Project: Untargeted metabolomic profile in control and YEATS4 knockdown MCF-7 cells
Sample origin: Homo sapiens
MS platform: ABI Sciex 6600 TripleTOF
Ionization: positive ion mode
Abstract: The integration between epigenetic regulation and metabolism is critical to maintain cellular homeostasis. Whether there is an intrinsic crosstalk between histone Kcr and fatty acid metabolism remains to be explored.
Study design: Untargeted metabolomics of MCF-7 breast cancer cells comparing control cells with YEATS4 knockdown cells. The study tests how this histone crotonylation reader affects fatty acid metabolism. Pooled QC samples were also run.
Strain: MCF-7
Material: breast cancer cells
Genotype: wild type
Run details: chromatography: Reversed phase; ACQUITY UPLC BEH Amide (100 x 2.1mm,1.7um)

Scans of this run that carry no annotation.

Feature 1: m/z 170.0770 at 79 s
65.045|6 68.053|6 77.044|6 78.031|6 81.047|6
92.054|12 93.061|19 96.069|6 106.066|6 107.051|6
110.082|6 116.055|25 120.077|6 123.039|5 125.016|5
127.085|5 128.056|12 130.073|6 130.981|6 132.092|5
134.068|5 135.082|5 136.003|5 138.845|5 141.053|5
142.063|6 143.065|82 144.170|5 144.957|5 145.067|5
150.095|5 153.050|31 154.039|6 155.089|12 163.096|6
170.079|100

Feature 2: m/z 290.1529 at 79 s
45.035|11 56.049|11 57.071|11 58.067|11 58.998|6
60.047|11 67.051|6 71.095|6 74.059|6 86.070|6
88.079|22 93.071|11 106.089|11 109.104|6 118.094|11
122.079|22 128.053|6 135.912|6 137.100|11 147.891|6
151.056|6 152.069|6 153.050|6 154.135|6 170.086|6
173.107|6 212.119|6 214.220|11 228.246|11 230.140|6
239.029|6 241.985|6 242.256|100 244.147|6 247.943|6
272.275|11

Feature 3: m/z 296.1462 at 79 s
45.952|16 53.943|13 56.999|13 59.049|31 61.012|13
67.058|16 81.024|16 87.044|31 88.075|16 89.061|16
101.064|16 129.988|16 136.071|16 149.029|31 150.083|62
161.942|16 164.101|100 179.088|16 198.201|13 198.965|13
200.039|13 202.952|13 204.878|13 205.843|13 206.251|16
208.075|13 221.846|13 222.799|13 223.208|13 224.078|13
235.007|16 242.251|62 251.100|16 266.146|16 290.290|31
292.067|16

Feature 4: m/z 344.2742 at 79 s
43.910|6 45.034|40 49.903|6 53.068|6 65.026|6
79.092|6 80.957|6 87.023|6 89.059|100 95.091|6
97.102|6 98.986|23 103.018|6 109.099|6 116.061|6
133.089|30 136.066|6 143.050|6 161.106|6 164.099|11
171.199|6 174.987|6 177.117|6 185.078|6 186.972|6
201.014|6 208.850|6 211.058|6 240.034|6 240.193|5
254.111|6 275.958|6 298.262|6 327.107|11 336.025|6
338.407|6

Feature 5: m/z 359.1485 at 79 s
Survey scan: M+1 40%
45.034|25 71.049|25 73.030|75 74.894|25 93.863|25
105.006|25 117.056|100 124.020|25 147.066|25 172.084|25
172.789|25 172.932|25 174.996|25 181.117|25 183.091|25
221.153|21 222.170|21 224.129|21 225.963|21 227.258|21
229.954|21 230.178|21 231.876|21 232.022|21 242.072|25
243.094|100 251.954|21 256.147|21 257.261|21 269.126|25
274.178|25 285.112|75 291.807|25 342.116|25 342.832|25
359.144|50

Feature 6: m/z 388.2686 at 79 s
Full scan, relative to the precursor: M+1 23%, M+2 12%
45.034|20 55.052|4 57.070|10 63.908|5 71.083|10
73.024|5 83.053|10 89.063|36 99.055|5 101.062|15
105.073|5 111.047|20 129.057|45 133.090|100 135.102|5
147.848|5 149.127|5 163.126|5 177.113|20 201.048|5
208.049|5 220.811|5 229.775|5 261.124|5 283.193|5
291.906|4 292.245|4 293.197|4 294.317|4 295.026|4
311.783|5 316.123|5 318.098|10 342.153|5 360.752|5
371.243|5

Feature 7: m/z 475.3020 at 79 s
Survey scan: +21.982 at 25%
51.988|50 100.052|100 113.993|50 123.972|50 133.095|50
182.220|50 236.790|50 265.965|50 286.191|50 302.843|50
303.109|43 305.252|43 308.284|43 310.261|43 312.275|43
327.142|50 341.656|50 344.804|43 347.123|50 349.757|43
351.172|43 351.301|43 353.195|43 354.205|43 358.726|43
359.131|43 360.816|43 362.337|43 366.264|43 367.408|50
368.683|43 373.662|43 374.869|43 447.918|50 454.842|50
475.301|100

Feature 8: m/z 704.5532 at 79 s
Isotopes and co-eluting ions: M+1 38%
184.080|100 704.553|69

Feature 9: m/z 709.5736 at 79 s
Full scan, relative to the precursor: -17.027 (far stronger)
184.078|54 704.557|100

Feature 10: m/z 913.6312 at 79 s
46.971|16 74.912|14 82.949|14 184.078|100 185.078|32
309.893|16 459.542|16 467.205|16 486.312|16 574.748|16
600.815|14 601.704|16 604.974|14 605.520|14 606.457|14
608.945|14 611.715|14 612.706|14 615.601|14 615.779|14
617.681|14 618.645|14 619.894|14 623.341|14 624.261|14
625.849|14 626.429|14 627.806|14 635.608|16 709.591|32
784.371|16 793.739|16 794.286|16 858.626|16 893.041|16
897.014|16

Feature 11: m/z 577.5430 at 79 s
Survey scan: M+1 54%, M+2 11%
55.057|2 57.075|2 67.055|3 69.069|2 71.088|2
81.076|3 83.089|4 85.103|2 93.073|2 95.089|7
97.102|3 99.122|2 109.104|4 111.124|2 121.105|2
123.120|4 135.121|2 139.142|2 149.139|2 163.155|2
165.175|2 199.211|1 201.112|1 202.920|1 221.231|2
239.244|6 247.251|2 265.273|4 289.273|1 292.677|1
332.992|2 361.123|2 422.796|2 442.353|2 575.786|2
577.541|100

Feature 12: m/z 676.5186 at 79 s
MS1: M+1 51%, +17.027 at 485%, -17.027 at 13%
71.074|4 184.082|100 205.039|2 205.235|2 232.157|2
233.147|2 233.927|2 235.022|2 239.236|2 240.234|2
241.183|2 243.053|2 248.747|2 252.887|2 254.053|2
255.279|2 257.852|2 258.858|2 263.131|2 283.186|4
301.789|4 370.147|2 370.783|2 373.217|2 373.920|2
375.117|2 379.731|2 381.755|4 465.517|4 528.599|4
535.484|27 566.400|4 577.528|23 638.819|4 669.394|4
676.510|40
